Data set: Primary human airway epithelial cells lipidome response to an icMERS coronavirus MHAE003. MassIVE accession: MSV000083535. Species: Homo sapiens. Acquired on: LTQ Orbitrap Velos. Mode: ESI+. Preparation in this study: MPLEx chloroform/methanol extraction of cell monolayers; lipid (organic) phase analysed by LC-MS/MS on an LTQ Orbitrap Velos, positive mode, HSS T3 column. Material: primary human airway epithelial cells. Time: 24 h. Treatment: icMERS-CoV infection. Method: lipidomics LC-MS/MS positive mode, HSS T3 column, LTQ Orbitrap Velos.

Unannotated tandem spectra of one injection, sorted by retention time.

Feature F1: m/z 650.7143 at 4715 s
565.3538  41, 594.4881  45, 632.9410  999, 633.8986  178

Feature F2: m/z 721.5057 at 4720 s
184.2374  576, 537.6611  101, 578.8008  113, 580.8893  140, 595.5195  454, 597.6966  203, 603.8046  97, 605.0463  115, 624.2201  93, 636.4789  237, 637.3606  110, 644.7224  126, 661.0035  234, 661.7936  190, 663.5931  143, 677.8394  101, 678.8408  183, 690.9478  132, 702.8660  530, 703.7848  999, 704.8209  401, 710.4811  110

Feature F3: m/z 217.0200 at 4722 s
103.1339  117, 111.0353  68, 114.1499  41, 117.1526  104, 121.0947  92, 125.1238  70, 143.1072  96, 145.0647  53, 149.1737  54, 155.1292  448, 156.1380  156, 158.1260  568, 159.1212  261, 160.1659  83, 176.1596  318, 181.2030  84, 182.1915  41, 189.2003  111, 199.2536  999

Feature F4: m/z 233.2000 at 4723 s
109.1118  42, 136.1161  130, 137.1351  106, 138.0491  102, 149.1925  178, 164.1841  64, 171.1894  81, 173.1442  999, 175.2234  158, 178.9571  57, 188.0616  159, 189.1693  200, 191.1254  429, 198.8966  154, 205.1694  317, 216.1990  909, 216.9815  66, 218.1342  374

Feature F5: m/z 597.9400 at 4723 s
95.0026  649, 95.0404  641, 106.9204  954, 192.1020  719, 258.9881  825, 260.1230  689, 300.7273  700, 329.9788  999, 359.1980  720, 363.7220  677, 456.7089  728, 597.9327  699

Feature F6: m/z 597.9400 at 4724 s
255.2133  63, 331.2839  92, 367.3897  67, 428.4146  62, 429.4446  106, 480.5441  68, 513.3759  201, 515.5024  130, 516.4958  66, 525.7674  81, 537.8668  156, 538.7143  107, 539.6853  151, 540.5186  162, 554.6140  71, 562.6826  73, 567.6899  71, 579.6683  684, 580.6392  999, 581.7334  543, 588.6094  84, 589.3309  120

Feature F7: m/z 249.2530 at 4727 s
132.1332  999, 231.2909  45

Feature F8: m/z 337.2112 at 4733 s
153.1172  65, 177.2157  50, 179.1263  129, 195.2473  45, 209.2653  44, 221.2806  68, 252.2709  75, 265.3244  118, 275.3421  47, 277.3332  249, 278.2873  42, 279.3028  115, 280.3073  83, 281.2226  74, 291.2743  145, 293.2855  71, 295.3122  102, 301.3567  205, 319.3866  999, 320.3867  140

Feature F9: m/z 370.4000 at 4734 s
176.1828  44, 195.1296  231, 282.1346  229, 285.1683  160, 285.9194  74, 288.0226  46, 289.1979  59, 293.9886  65, 295.1219  99, 296.3346  110, 311.2170  198, 312.2933  179, 314.3689  65, 324.3871  64, 325.3636  105, 328.3101  234, 329.2275  397, 334.2332  108, 335.4028  110, 341.3961  47, 342.1907  69, 353.4384  999

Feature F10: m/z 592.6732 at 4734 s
591.6625  688, 591.8176  6, 591.8605  6, 591.9048  6, 591.9921  6, 592.0806  5, 592.1664  5, 592.2112  6, 592.2975  6, 592.3384  5, 592.3854  7, 592.4287  7, 592.4684  6, 592.5128  7, 592.6734  999, 592.8221  6, 592.8632  6, 592.9076  6, 592.9482  5, 592.9954  6

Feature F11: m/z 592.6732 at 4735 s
574.7743  999, 575.7126  722

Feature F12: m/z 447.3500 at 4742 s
141.1534  586, 235.1888  62, 289.2161  891, 307.2469  258, 389.3501  85, 429.4669  231, 430.3686  118, 431.2577  999
